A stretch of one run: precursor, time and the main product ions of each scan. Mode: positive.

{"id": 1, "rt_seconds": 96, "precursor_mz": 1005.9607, "peakList": {"410.9546": 12, "415.9802": 11, "440.6790": 12, "606.7430": 13, "625.0383": 14, "646.6497": 12, "678.8562": 13, "708.2598": 13, "737.7702": 12, "747.1092": 11, "763.9759": 12, "766.8304": 10, "769.5383": 22, "870.8709": 13, "922.0364": 12, "943.9950": 100, "944.9922": 29, "1005.9662": 88}}

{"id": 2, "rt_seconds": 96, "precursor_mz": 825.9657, "peakList": {"223.0428": 10, "316.9320": 7, "424.8906": 9, "438.9861": 10, "461.5272": 9, "504.9171": 8, "507.8092": 9, "526.8908": 7, "527.9112": 14, "549.8020": 4, "581.0631": 5, "649.8663": 7, "681.0472": 5, "691.0934": 5, "693.9465": 5, "695.0302": 5, "824.0347": 6, "825.9671": 100}}

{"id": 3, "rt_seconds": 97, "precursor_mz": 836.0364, "peakList": {"235.0936": 10, "330.9898": 12, "357.0338": 13, "471.1605": 11, "477.8447": 12, "487.0549": 11, "546.8484": 14, "560.9421": 12, "563.9883": 11, "576.7556": 13, "630.9826": 11, "669.6774": 10, "693.9780": 11, "709.9039": 17, "764.7227": 13, "808.0118": 100, "809.9828": 14, "836.0302": 56}}

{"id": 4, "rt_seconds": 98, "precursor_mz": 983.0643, "peakList": {"480.9812": 14, "528.8750": 14, "608.7903": 13, "621.8142": 11, "641.3864": 15, "644.0328": 13, "707.8212": 13, "727.9314": 12, "742.0900": 14, "769.1278": 14, "774.7228": 14, "860.8435": 11, "922.0185": 100, "923.0020": 21, "930.4083": 11, "943.9772": 27, "945.0092": 10, "945.9909": 13}}

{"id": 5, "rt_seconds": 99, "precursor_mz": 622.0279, "peakList": {"259.2390": 7, "259.8767": 8, "265.0763": 8, "265.9540": 6, "266.9731": 8, "307.0774": 9, "321.9742": 6, "355.2151": 6, "374.0016": 9, "376.9710": 7, "407.9894": 7, "475.9781": 6, "477.9801": 12, "515.9468": 8, "540.0008": 12, "542.8555": 6, "544.9918": 6, "622.0275": 100}}

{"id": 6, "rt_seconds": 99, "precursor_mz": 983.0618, "peakList": {"291.1945": 16, "317.0925": 14, "526.0080": 11, "526.5039": 16, "541.8016": 19, "584.7874": 12, "592.8279": 14, "650.9809": 10, "726.8329": 15, "742.7711": 12, "744.8366": 15, "766.2792": 14, "782.7463": 12, "794.9572": 14, "922.0172": 100, "923.0149": 29, "924.0446": 10, "943.9621": 17}}

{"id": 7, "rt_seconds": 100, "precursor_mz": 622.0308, "peakList": {"192.8611": 9, "298.8699": 9, "311.9620": 9, "361.0816": 8, "365.9853": 11, "394.9630": 9, "408.9221": 12, "413.9639": 7, "420.9947": 12, "434.9955": 10, "444.8756": 7, "455.0013": 8, "475.9924": 10, "478.2782": 9, "494.7792": 13, "538.7512": 8, "540.0046": 12, "622.0319": 100}}

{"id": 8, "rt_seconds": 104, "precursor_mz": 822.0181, "peakList": {"216.9586": 24, "286.9952": 28, "406.0191": 19, "415.8777": 18, "433.1317": 22, "478.8939": 15, "480.8892": 18, "528.9656": 15, "536.0251": 17, "539.0522": 13, "544.8242": 12, "571.0452": 16, "620.8458": 17, "651.0546": 15, "667.7700": 16, "690.9171": 12, "716.8459": 15, "822.0172": 100}}

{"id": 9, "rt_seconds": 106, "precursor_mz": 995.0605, "peakList": {"265.0710": 10, "329.9836": 17, "382.9184": 17, "388.0073": 14, "416.0024": 10, "417.0932": 17, "647.8284": 9, "674.9167": 11, "696.7091": 11, "720.2351": 12, "726.8737": 9, "746.5044": 8, "800.6483": 13, "818.6265": 11, "855.2400": 14, "879.1342": 11, "922.0023": 100, "923.0147": 35}}

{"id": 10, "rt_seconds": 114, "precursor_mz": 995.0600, "peakList": {"267.1602": 10, "292.1244": 7, "321.0475": 8, "327.2126": 10, "414.2693": 8, "424.5131": 11, "446.0379": 10, "482.1410": 10, "496.9402": 9, "554.9283": 7, "586.0114": 9, "619.8527": 11, "641.0250": 10, "657.9990": 7, "739.0081": 7, "827.6243": 9, "922.0083": 100, "923.0048": 34}}

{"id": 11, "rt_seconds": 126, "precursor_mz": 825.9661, "peakList": {"265.1528": 10, "309.1374": 10, "362.8692": 8, "372.1378": 8, "457.0358": 10, "459.4334": 7, "462.9884": 7, "506.9133": 7, "517.7604": 8, "549.9833": 8, "605.1517": 9, "614.9250": 14, "664.2786": 8, "677.9819": 10, "694.9241": 6, "731.0379": 7, "823.0014": 8, "825.9658": 100}}

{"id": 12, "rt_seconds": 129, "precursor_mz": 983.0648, "peakList": {"207.0569": 9, "423.9451": 8, "475.4283": 7, "565.3025": 9, "568.8574": 7, "597.0414": 6, "600.6102": 6, "604.5261": 6, "664.4561": 7, "687.4745": 7, "731.0732": 6, "771.1954": 8, "795.9777": 7, "886.0297": 8, "922.0137": 100, "923.0125": 15, "943.9884": 14, "944.0375": 8}}

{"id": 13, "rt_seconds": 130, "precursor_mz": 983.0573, "peakList": {"310.3822": 6, "373.0207": 13, "444.1235": 8, "518.9478": 8, "598.8012": 8, "604.7285": 6, "642.3890": 11, "664.8403": 9, "664.9686": 9, "704.3288": 10, "724.3126": 10, "750.7534": 7, "754.0948": 8, "849.0488": 8, "882.7682": 7, "902.9428": 7, "922.0133": 100, "923.0024": 17}}

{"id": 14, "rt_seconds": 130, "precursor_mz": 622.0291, "peakList": {"190.1691": 10, "248.9952": 7, "252.0548": 11, "268.9844": 10, "294.0717": 8, "373.9722": 8, "387.0594": 8, "420.1205": 8, "425.1104": 7, "429.1132": 8, "432.6610": 8, "477.9873": 12, "489.8932": 7, "533.2307": 10, "540.0070": 17, "544.0793": 8, "619.2441": 8, "622.0295": 100}}

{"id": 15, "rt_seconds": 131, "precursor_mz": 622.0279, "peakList": {"304.1655": 11, "314.9234": 9, "331.9599": 12, "338.9376": 11, "351.9622": 12, "372.9691": 8, "408.8651": 8, "435.5069": 17, "451.0277": 9, "465.9395": 9, "476.9826": 10, "494.9956": 9, "540.0275": 12, "540.9960": 14, "542.0167": 11, "603.1200": 9, "619.2203": 11, "622.0231": 100}}

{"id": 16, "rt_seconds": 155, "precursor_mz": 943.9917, "peakList": {"324.8757": 9, "377.9646": 17, "410.8896": 10, "423.0217": 14, "430.9496": 10, "440.5029": 12, "451.4948": 12, "480.4799": 15, "498.4891": 12, "626.0648": 13, "652.0801": 12, "676.9548": 9, "678.0818": 10, "681.1076": 14, "757.6005": 14, "902.0151": 11, "905.9465": 10, "943.9993": 100}}

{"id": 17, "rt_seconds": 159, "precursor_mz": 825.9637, "peakList": {"335.0916": 10, "356.9634": 10, "417.0585": 10, "436.8532": 11, "455.0421": 9, "463.0185": 12, "485.0482": 10, "511.3539": 8, "568.0585": 12, "597.5460": 10, "603.1875": 16, "603.2304": 8, "620.7273": 8, "623.1510": 9, "665.0544": 11, "811.1168": 10, "822.0062": 14, "825.9631": 100}}

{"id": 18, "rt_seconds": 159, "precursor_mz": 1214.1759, "peakList": {"292.1613": 10, "293.1731": 100, "294.1770": 36, "313.1514": 10, "417.1804": 12, "443.9050": 11, "541.2234": 12, "593.0980": 11, "734.2870": 13, "819.3947": 13, "866.8780": 16, "877.9105": 14, "882.9706": 11, "916.0246": 12, "921.1121": 12, "922.0191": 19, "944.0061": 32, "944.9839": 16}}

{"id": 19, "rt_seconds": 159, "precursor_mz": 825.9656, "peakList": {"329.0268": 16, "436.1669": 15, "459.1574": 12, "502.0869": 16, "502.8772": 12, "517.0624": 11, "535.1455": 12, "537.0042": 12, "562.9056": 13, "585.4350": 16, "595.0998": 12, "600.1461": 10, "629.1038": 13, "634.5432": 13, "649.8684": 10, "650.8979": 12, "822.0084": 22, "825.9636": 100}}

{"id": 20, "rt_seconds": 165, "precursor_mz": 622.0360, "peakList": {"201.0903": 65, "213.0282": 81, "226.0059": 70, "250.1770": 74, "283.1597": 62, "306.9656": 74, "342.9633": 100, "365.1191": 82, "382.1403": 88, "396.8907": 92, "407.0367": 84, "431.0021": 58, "456.1811": 52, "475.9911": 67, "490.1362": 52, "505.4789": 72, "514.7122": 71, "558.0087": 66}}

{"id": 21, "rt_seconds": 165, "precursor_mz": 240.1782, "peakList": {"181.1086": 53, "182.0853": 69, "182.1199": 95, "183.9391": 70, "190.0125": 36, "197.9718": 84, "201.0139": 100, "223.1482": 49}}

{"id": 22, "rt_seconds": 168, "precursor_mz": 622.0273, "peakList": {"219.9631": 15, "259.9361": 13, "265.0389": 14, "298.8923": 9, "307.1074": 19, "313.0954": 11, "356.7768": 12, "371.1345": 12, "381.1329": 17, "446.9831": 14, "447.1006": 14, "457.1164": 17, "465.0991": 27, "498.1360": 15, "516.9997": 12, "540.0117": 70, "575.3492": 14, "622.0257": 100}}

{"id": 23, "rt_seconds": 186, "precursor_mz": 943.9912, "peakList": {"185.0380": 10, "221.0498": 10, "416.1695": 9, "419.8446": 8, "532.2575": 7, "539.2162": 10, "618.0703": 7, "628.8999": 8, "633.5295": 7, "637.9776": 7, "679.0634": 8, "743.2488": 8, "750.1945": 8, "789.9890": 7, "791.2079": 8, "902.0058": 13, "913.6143": 9, "943.9941": 100}}

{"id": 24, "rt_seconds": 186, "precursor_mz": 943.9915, "peakList": {"355.4014": 14, "377.1208": 10, "407.0038": 9, "413.0734": 10, "424.4819": 17, "435.1075": 9, "442.4799": 9, "452.0993": 12, "480.4743": 13, "481.4763": 12, "490.2162": 9, "516.1345": 11, "528.0004": 9, "657.1430": 9, "661.5941": 19, "790.0164": 9, "903.0300": 9, "943.9875": 100}}

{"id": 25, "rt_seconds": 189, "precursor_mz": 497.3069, "peakList": {"199.1549": 13, "212.1423": 13, "213.1266": 19, "254.9906": 13, "261.1025": 16, "261.1476": 12, "283.1825": 13, "288.1145": 13, "309.0594": 13, "311.1767": 13, "313.2230": 14, "325.0726": 12, "327.2016": 15, "329.2090": 100, "337.1811": 20, "350.9626": 16, "370.2171": 13, "453.9441": 13}}

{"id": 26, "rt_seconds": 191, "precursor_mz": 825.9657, "peakList": {"203.0560": 10, "237.1038": 10, "273.1467": 11, "369.1302": 12, "397.0687": 11, "477.0075": 13, "478.8922": 10, "487.0924": 11, "490.1740": 12, "491.1484": 12, "499.2812": 11, "503.0643": 12, "505.0362": 10, "561.9680": 12, "573.4954": 13, "627.0537": 11, "823.0226": 23, "825.9662": 100}}

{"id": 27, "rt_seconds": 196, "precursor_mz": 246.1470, "peakList": {"199.1317": 11, "200.0347": 23, "201.1215": 18, "212.9811": 17, "246.1468": 100}}

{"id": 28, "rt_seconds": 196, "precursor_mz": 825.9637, "peakList": {"212.0583": 10, "315.1173": 11, "323.1714": 9, "481.0811": 13, "487.2026": 10, "503.3060": 11, "522.0255": 10, "526.0833": 12, "527.1786": 13, "529.1414": 11, "543.9242": 9, "570.8985": 11, "603.1151": 10, "614.3308": 11, "617.1173": 10, "638.9791": 15, "822.0220": 19, "825.9681": 100}}

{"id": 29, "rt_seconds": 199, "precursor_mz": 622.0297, "peakList": {"247.1529": 18, "249.1451": 20, "266.9145": 21, "267.1188": 17, "295.2028": 20, "313.1281": 15, "336.0193": 16, "360.1104": 16, "381.1849": 14, "385.1947": 19, "393.9831": 17, "455.9862": 15, "457.1860": 14, "469.2033": 14, "479.2014": 14, "558.0078": 17, "574.1758": 18, "622.0330": 100}}

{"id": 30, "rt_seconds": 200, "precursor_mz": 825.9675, "peakList": {"234.1739": 16, "288.9939": 21, "308.1876": 16, "343.0998": 18, "344.8895": 15, "438.3158": 13, "448.9981": 14, "451.2355": 16, "469.9084": 15, "492.1124": 18, "537.9554": 15, "556.1776": 13, "561.1630": 15, "569.1059": 15, "691.2858": 16, "726.4800": 19, "740.5947": 16, "825.9677": 100}}

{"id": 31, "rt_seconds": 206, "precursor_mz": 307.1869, "peakList": {"202.1013": 8, "206.1242": 10, "216.0910": 14, "217.1274": 11, "218.8643": 14, "223.1304": 12, "235.0087": 7, "275.1585": 23, "276.8737": 8, "287.1789": 11, "289.1838": 17, "307.1867": 100}}

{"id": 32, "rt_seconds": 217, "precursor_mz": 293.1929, "peakList": {"175.0777": 10, "181.0933": 13, "185.0892": 9, "194.0878": 9, "194.1270": 15, "212.0932": 22, "219.1366": 13, "225.1089": 9, "230.1065": 100, "233.1537": 11, "247.0784": 12, "248.1144": 50, "253.1898": 18, "257.1259": 10, "259.0213": 22, "263.0884": 14, "266.0825": 11, "273.0395": 15}}

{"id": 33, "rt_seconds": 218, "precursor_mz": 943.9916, "peakList": {"203.1423": 13, "206.1449": 13, "215.1417": 13, "330.9661": 16, "424.9731": 17, "451.4851": 13, "465.4841": 13, "486.3259": 13, "542.2738": 14, "561.2927": 14, "577.2120": 14, "586.6769": 18, "651.8226": 15, "664.9198": 15, "724.6771": 14, "750.0102": 14, "921.3629": 13, "943.9911": 100}}

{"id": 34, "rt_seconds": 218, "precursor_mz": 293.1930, "peakList": {"184.1134": 14, "187.1145": 15, "194.0837": 51, "194.1184": 21, "195.0880": 16, "202.1045": 15, "205.0455": 15, "205.0997": 21, "212.0973": 65, "213.0988": 39, "230.1051": 100, "231.1416": 15, "239.1132": 24, "248.1160": 56, "249.0821": 16, "251.0882": 12, "252.1146": 13, "257.1136": 37}}

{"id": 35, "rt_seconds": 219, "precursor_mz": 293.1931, "peakList": {"194.0843": 9, "211.1216": 6, "212.0963": 47, "213.0904": 9, "228.0887": 6, "230.1038": 100, "231.1063": 16, "231.1667": 10, "233.0853": 6, "237.1468": 8, "239.1006": 5, "248.1190": 44, "249.0791": 5, "255.8747": 4, "257.1121": 9, "258.1407": 7, "263.1225": 10, "285.1131": 5}}

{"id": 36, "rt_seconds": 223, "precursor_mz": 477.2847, "peakList": {"134.1041": 11, "195.1192": 14, "201.0869": 10, "201.1695": 11, "227.1432": 18, "253.1284": 16, "255.1344": 10, "282.0439": 19, "289.1453": 11, "300.0618": 37, "313.1403": 11, "315.0871": 100, "315.1656": 15, "336.9037": 12, "340.2567": 11, "343.1931": 20, "395.3348": 13, "409.2576": 12}}

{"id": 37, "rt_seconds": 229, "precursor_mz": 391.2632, "peakList": {"187.1112": 12, "192.0604": 8, "193.0578": 8, "211.1466": 9, "213.1230": 10, "229.1526": 9, "233.1178": 8, "241.0372": 7, "266.2145": 8, "266.2483": 100, "267.2465": 14, "283.0655": 9, "315.1859": 7, "322.1801": 8, "334.8441": 8, "372.2017": 6, "373.1805": 9, "389.1893": 8}}

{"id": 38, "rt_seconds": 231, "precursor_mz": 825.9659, "peakList": {"248.9514": 12, "306.1783": 13, "371.1530": 12, "398.3558": 13, "453.0383": 14, "523.1177": 13, "547.9735": 10, "572.6713": 10, "587.0653": 10, "592.1385": 13, "622.8371": 10, "627.1694": 13, "718.1326": 10, "795.0315": 11, "808.3304": 14, "822.0175": 22, "823.9949": 10, "825.9708": 100}}

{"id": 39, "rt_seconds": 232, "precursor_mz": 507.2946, "peakList": {"221.0958": 22, "225.1267": 50, "251.1039": 35, "251.1550": 22, "252.1128": 23, "253.1214": 100, "261.1121": 21, "277.1581": 24, "281.1547": 52, "282.1569": 25, "283.1716": 22, "297.1138": 21, "305.1513": 43, "311.1274": 25, "313.1425": 83, "314.1440": 21, "341.1725": 32, "439.2487": 21}}

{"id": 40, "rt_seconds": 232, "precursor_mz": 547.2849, "peakList": {"185.0238": 10, "189.1653": 9, "222.1375": 9, "239.1837": 10, "259.1451": 12, "277.0266": 9, "335.0405": 9, "340.2116": 10, "390.6644": 10, "392.1860": 10, "447.1288": 10, "451.3108": 9, "488.2106": 9, "511.2657": 9, "529.2783": 100, "530.2870": 43, "545.3052": 14, "547.2906": 52}}

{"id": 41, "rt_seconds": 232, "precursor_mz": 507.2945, "peakList": {"199.1474": 18, "212.1149": 15, "225.1274": 41, "251.1122": 20, "253.1212": 100, "267.1383": 16, "277.1588": 18, "305.1571": 38, "311.1286": 27, "312.1321": 14, "313.1427": 94, "314.1459": 20, "315.1636": 23, "341.1820": 18, "343.1487": 21, "343.1844": 18, "345.1722": 20, "439.2477": 31}}

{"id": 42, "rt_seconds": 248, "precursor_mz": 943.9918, "peakList": {"201.0454": 19, "229.1643": 16, "251.1598": 16, "355.2630": 19, "415.2922": 17, "434.0504": 19, "445.1542": 20, "469.3273": 45, "480.4897": 18, "496.2924": 20, "511.3517": 16, "538.1956": 20, "672.4197": 22, "733.3054": 17, "771.2197": 16, "842.7842": 20, "889.2752": 17, "943.9905": 100}}

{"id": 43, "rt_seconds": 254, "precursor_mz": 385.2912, "peakList": {"179.0407": 38, "196.1223": 26, "200.1141": 30, "201.9656": 30, "213.1631": 29, "216.8780": 25, "251.1859": 25, "264.0695": 32, "293.1505": 36, "316.2052": 33, "321.2061": 29, "322.0893": 25, "326.1090": 30, "358.1874": 25, "371.1494": 31, "383.1841": 33, "383.2599": 38, "385.2899": 100}}

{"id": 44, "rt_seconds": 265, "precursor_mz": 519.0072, "peakList": {"201.1259": 20, "205.1574": 27, "208.0640": 100, "209.0706": 24, "213.1646": 24, "229.1214": 24, "237.1839": 19, "319.2449": 21, "337.2509": 75, "338.2565": 29, "451.4925": 18, "462.2689": 64, "463.2677": 31, "464.2689": 18, "472.3089": 24, "482.3031": 21, "502.2857": 29, "517.3227": 39}}

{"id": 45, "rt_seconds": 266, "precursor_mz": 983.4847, "peakList": {"217.1600": 26, "219.0528": 33, "245.1494": 20, "250.1178": 19, "393.2826": 19, "421.3066": 23, "431.2949": 62, "438.3140": 21, "449.3048": 100, "450.3058": 21, "451.3140": 38, "452.3217": 30, "460.2183": 19, "467.3120": 29, "469.3337": 21, "485.3299": 24, "567.3790": 27, "922.0121": 57}}

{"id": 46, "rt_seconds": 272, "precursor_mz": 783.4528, "peakList": {"201.1600": 21, "205.1596": 33, "229.1575": 18, "245.1580": 59, "251.1776": 19, "255.1376": 23, "257.1272": 25, "291.1758": 18, "405.3135": 28, "415.2893": 26, "421.3042": 63, "433.3100": 100, "434.3099": 31, "439.3166": 23, "451.3151": 53, "452.3247": 17, "469.3324": 34, "487.3278": 17}}

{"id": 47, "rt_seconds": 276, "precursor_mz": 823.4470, "peakList": {"201.1262": 46, "215.1401": 61, "215.1868": 61, "311.1954": 58, "343.2435": 43, "400.1667": 73, "401.2791": 44, "403.3000": 100, "423.3193": 48, "433.3067": 46, "434.3259": 52, "452.3179": 49, "471.7073": 65, "526.3130": 47, "542.2147": 50, "645.3398": 46, "697.3608": 55, "719.7883": 46}}

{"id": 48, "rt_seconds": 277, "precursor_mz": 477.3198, "peakList": {"185.0914": 40, "187.1083": 30, "197.1319": 37, "199.1066": 47, "201.1321": 45, "213.1329": 57, "215.1404": 40, "225.1255": 40, "239.1384": 43, "243.1357": 67, "255.1708": 52, "265.1573": 39, "267.1727": 61, "283.1718": 47, "295.1695": 51, "351.2301": 56, "367.2300": 100, "369.2351": 42}}

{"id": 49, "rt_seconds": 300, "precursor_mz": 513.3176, "peakList": {"173.0899": 3, "175.1406": 2, "201.1255": 2, "204.2325": 3, "222.9621": 2, "245.1544": 3, "337.9686": 3, "341.1527": 3, "351.1853": 2, "439.2921": 3, "453.2601": 3, "461.2690": 3, "467.2364": 3, "483.3065": 2, "495.2761": 3, "510.2928": 3, "511.3038": 6, "513.3173": 100}}

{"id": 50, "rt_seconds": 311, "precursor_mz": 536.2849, "peakList": {"168.0761": 15, "173.1032": 13, "184.0744": 100, "217.1191": 13, "279.0374": 22, "279.1475": 13, "308.2213": 17, "343.2255": 15, "354.2317": 53, "357.1757": 13, "367.2483": 14, "375.2142": 16, "483.3015": 13, "485.2771": 15, "507.2906": 16, "516.3049": 18, "518.4359": 15, "536.2779": 23}}

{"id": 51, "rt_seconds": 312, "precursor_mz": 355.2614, "peakList": {"191.1438": 14, "227.1404": 21, "229.1581": 34, "259.1766": 11, "259.2732": 11, "265.1979": 11, "270.0194": 13, "295.2530": 13, "300.0504": 15, "301.7291": 11, "316.1205": 12, "319.2470": 48, "320.2450": 16, "321.2337": 12, "337.2430": 25, "338.2654": 14, "353.1801": 12, "355.2591": 100}}

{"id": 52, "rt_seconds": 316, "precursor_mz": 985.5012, "peakList": {"219.0550": 27, "239.1806": 28, "263.1653": 67, "393.2810": 32, "397.3063": 58, "403.2961": 25, "415.3083": 32, "433.3048": 87, "434.3110": 36, "451.3206": 66, "452.3174": 26, "469.3315": 100, "470.3274": 30, "493.3284": 33, "499.3415": 30, "511.3394": 48, "529.3538": 32, "921.9990": 21}}

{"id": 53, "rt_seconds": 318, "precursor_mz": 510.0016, "peakList": {"175.1085": 44, "201.1633": 67, "245.1637": 46, "247.1672": 53, "251.1756": 56, "301.1306": 45, "311.1985": 68, "370.9688": 45, "386.9749": 49, "391.2461": 47, "407.2869": 54, "414.4710": 48, "424.4835": 100, "437.3320": 45, "443.3757": 48, "473.3665": 46, "480.4723": 86, "507.3094": 61}}

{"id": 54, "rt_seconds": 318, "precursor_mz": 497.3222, "peakList": {"209.1279": 15, "210.0788": 11, "211.1498": 8, "215.0464": 8, "224.1540": 8, "238.1710": 9, "261.0286": 16, "261.2195": 8, "277.2000": 13, "287.1156": 8, "363.2653": 8, "399.2742": 10, "412.2931": 11, "439.2871": 9, "441.3364": 14, "465.1082": 10, "495.3078": 54, "497.3222": 100}}

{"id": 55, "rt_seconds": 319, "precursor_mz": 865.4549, "peakList": {"185.0962": 17, "245.1515": 36, "329.2294": 14, "345.2016": 21, "375.2799": 34, "381.2578": 14, "391.3040": 21, "403.2957": 28, "415.3019": 24, "421.3094": 43, "423.3310": 16, "433.3089": 100, "451.3151": 49, "452.3303": 19, "469.3364": 15, "497.3421": 16, "519.1230": 17, "627.3458": 19}}

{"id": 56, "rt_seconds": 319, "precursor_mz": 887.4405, "peakList": {"183.1122": 21, "290.1079": 13, "291.1578": 12, "409.1568": 97, "410.1559": 27, "416.2855": 11, "439.2458": 12, "439.3315": 12, "462.1797": 14, "476.7076": 17, "497.3188": 17, "498.3219": 12, "498.3971": 13, "501.3544": 20, "568.1090": 13, "697.8037": 13, "711.4025": 12, "887.4390": 100}}

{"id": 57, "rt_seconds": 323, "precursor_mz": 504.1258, "peakList": {"185.1346": 19, "187.1477": 27, "201.1691": 25, "213.1691": 40, "217.1504": 24, "221.1522": 29, "222.1479": 21, "235.1677": 31, "260.1870": 17, "267.1572": 33, "285.1822": 18, "309.1452": 25, "379.1411": 17, "393.0977": 100, "416.2776": 21, "439.3291": 62, "440.3282": 29, "465.3099": 21}}

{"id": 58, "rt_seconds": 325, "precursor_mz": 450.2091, "peakList": {"185.1355": 17, "188.1423": 17, "201.1648": 25, "206.1536": 20, "209.1397": 18, "264.1801": 19, "265.1536": 16, "270.1431": 17, "286.1806": 17, "299.2046": 19, "330.1652": 28, "349.2106": 18, "364.1687": 20, "371.2707": 16, "390.1879": 100, "412.2558": 19, "415.2951": 16, "450.2073": 45}}

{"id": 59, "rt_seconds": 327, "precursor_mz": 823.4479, "peakList": {"187.1116": 22, "189.1661": 28, "201.1641": 49, "213.1694": 21, "245.1559": 48, "255.1753": 27, "263.1656": 100, "281.1815": 24, "303.1964": 23, "333.1680": 28, "405.3107": 23, "415.2981": 77, "433.3072": 53, "434.3121": 27, "439.3115": 23, "451.3296": 49, "487.3460": 49, "627.3579": 23}}

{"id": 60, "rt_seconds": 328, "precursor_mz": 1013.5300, "peakList": {"227.1409": 53, "245.1560": 71, "263.1665": 84, "323.1864": 44, "415.3068": 43, "417.3116": 75, "418.3172": 42, "421.3109": 96, "433.3211": 56, "434.3078": 50, "435.3286": 55, "436.3299": 46, "439.3212": 56, "451.3232": 100, "453.3280": 71, "469.3284": 74, "539.3665": 53, "557.3868": 96}}

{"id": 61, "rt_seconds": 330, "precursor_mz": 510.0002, "peakList": {"187.1243": 53, "197.1313": 86, "239.1837": 75, "280.1456": 60, "385.1402": 48, "394.3118": 52, "395.4857": 70, "395.9866": 49, "404.4886": 93, "409.3038": 51, "411.2260": 50, "414.2293": 65, "414.2797": 50, "426.3036": 58, "451.5173": 55, "462.2189": 55, "493.2849": 75, "507.3072": 100}}

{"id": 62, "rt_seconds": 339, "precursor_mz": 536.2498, "peakList": {"184.0677": 9, "214.1584": 58, "215.1654": 19, "273.1353": 9, "274.1713": 9, "285.2113": 10, "296.1585": 12, "331.2284": 9, "356.1791": 54, "399.2995": 9, "416.2071": 24, "449.2150": 9, "453.3210": 9, "476.2285": 100, "477.2306": 26, "483.2063": 9, "533.3588": 14, "536.2460": 65}}

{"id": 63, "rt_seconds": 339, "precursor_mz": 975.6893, "peakList": {"207.1732": 37, "263.1702": 28, "277.2209": 27, "407.3290": 54, "423.3147": 24, "425.3426": 40, "426.6612": 24, "435.3230": 42, "451.3166": 37, "453.3351": 78, "455.3238": 28, "460.5294": 27, "469.3293": 100, "470.3367": 31, "485.3126": 26, "487.3375": 67, "488.3440": 30, "733.3541": 25}}

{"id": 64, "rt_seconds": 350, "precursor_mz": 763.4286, "peakList": {"184.1460": 5, "199.1457": 7, "205.1607": 6, "245.1587": 6, "289.1983": 5, "335.0252": 5, "387.3104": 6, "389.2354": 6, "415.3001": 6, "421.3018": 9, "423.3214": 6, "433.3080": 13, "437.1922": 100, "438.1980": 28, "451.3219": 17, "576.5055": 5, "578.5192": 7, "761.6045": 7}}

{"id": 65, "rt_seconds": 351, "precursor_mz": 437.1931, "peakList": {"184.0725": 24, "196.1206": 15, "201.1626": 13, "227.1743": 15, "233.1559": 12, "237.1734": 14, "241.1897": 18, "245.1529": 14, "247.1275": 14, "269.1218": 15, "294.1113": 13, "340.6945": 14, "341.1741": 14, "348.1577": 15, "361.1489": 20, "389.3389": 12, "392.3421": 14, "437.1909": 100}}

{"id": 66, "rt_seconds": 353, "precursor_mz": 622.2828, "peakList": {"184.1104": 10, "240.1727": 31, "241.1788": 17, "242.1971": 8, "260.1277": 9, "262.1613": 11, "314.1556": 8, "442.2178": 13, "495.3134": 11, "500.3400": 9, "502.2425": 21, "503.2534": 16, "507.1017": 13, "532.1000": 8, "562.2587": 82, "563.2706": 26, "564.2665": 15, "622.2766": 100}}

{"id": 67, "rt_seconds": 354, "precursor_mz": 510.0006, "peakList": {"190.1586": 5, "231.1334": 10, "233.1086": 5, "247.1680": 6, "263.1220": 8, "273.2578": 7, "278.1082": 5, "298.2030": 6, "365.2218": 6, "371.2185": 5, "377.2851": 6, "395.4768": 10, "455.3080": 8, "475.2994": 6, "481.8166": 6, "494.3264": 6, "507.3090": 100, "508.3126": 51}}

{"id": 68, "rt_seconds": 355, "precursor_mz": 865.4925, "peakList": {"177.1593": 22, "201.1615": 20, "205.1555": 21, "215.1392": 25, "245.1515": 73, "246.1619": 17, "255.1721": 18, "403.2994": 18, "405.3098": 20, "415.2963": 26, "421.3102": 84, "433.3088": 70, "439.3216": 33, "440.3190": 18, "451.3170": 100, "452.3164": 27, "469.3280": 31, "553.3940": 20}}

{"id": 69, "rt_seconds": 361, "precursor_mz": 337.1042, "peakList": {"136.8871": 6, "175.1482": 7, "229.1551": 7, "229.1838": 8, "230.1723": 5, "237.0702": 6, "250.1564": 11, "253.1913": 6, "256.2623": 24, "259.0794": 11, "267.0532": 12, "287.0237": 6, "296.1489": 9, "337.1022": 100}}

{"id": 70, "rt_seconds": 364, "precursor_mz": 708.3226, "peakList": {"266.1890": 18, "337.1049": 11, "338.1028": 6, "348.2028": 6, "381.1266": 16, "382.1354": 7, "390.0605": 7, "394.2679": 6, "409.0513": 15, "457.3469": 5, "528.2570": 8, "529.2666": 8, "588.2765": 21, "589.2785": 6, "589.3030": 6, "648.2946": 59, "649.3020": 25, "708.3180": 100}}

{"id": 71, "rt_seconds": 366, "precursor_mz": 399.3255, "peakList": {"169.0989": 15, "175.1200": 16, "189.1234": 16, "191.1066": 20, "197.1322": 18, "198.2106": 18, "201.1301": 21, "223.1498": 21, "225.1645": 14, "241.1641": 21, "259.2043": 17, "264.1426": 14, "271.2114": 15, "283.2440": 18, "364.3043": 25, "379.3170": 29, "381.3223": 54, "399.3280": 100}}

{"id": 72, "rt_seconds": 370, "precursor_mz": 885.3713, "peakList": {"189.1739": 7, "201.1613": 8, "206.1216": 8, "245.0964": 6, "337.2658": 8, "393.2566": 10, "401.2403": 7, "459.3753": 6, "490.1245": 7, "515.3355": 7, "525.3511": 6, "541.6286": 7, "595.3292": 12, "705.3007": 7, "765.3481": 9, "825.3474": 33, "826.3633": 17, "885.3707": 100}}

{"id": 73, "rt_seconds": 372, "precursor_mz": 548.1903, "peakList": {"202.1624": 14, "228.1580": 12, "229.1186": 12, "230.1132": 17, "311.1340": 15, "311.2145": 13, "338.1993": 16, "357.2270": 15, "376.1940": 13, "383.1678": 12, "398.1628": 19, "424.4685": 12, "437.1560": 100, "438.1709": 14, "458.1175": 17, "469.2966": 13, "545.3495": 21, "546.3891": 18}}

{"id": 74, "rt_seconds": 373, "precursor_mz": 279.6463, "peakList": {"181.0331": 8, "184.0727": 20, "208.0792": 4, "210.0879": 7, "210.9649": 6, "220.0736": 8, "224.1084": 6, "228.9719": 8, "240.0267": 5, "240.0979": 100, "241.1082": 9, "243.1241": 8, "251.1078": 7, "254.9928": 6, "258.0312": 5, "259.2471": 5, "267.1707": 6, "277.2176": 5}}

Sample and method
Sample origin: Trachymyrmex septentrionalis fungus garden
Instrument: maXis
Extract: dichloromethane/methanol
Material: fungus garden
Method: C18 reversed phase, ESI, maXis Q-TOF
Data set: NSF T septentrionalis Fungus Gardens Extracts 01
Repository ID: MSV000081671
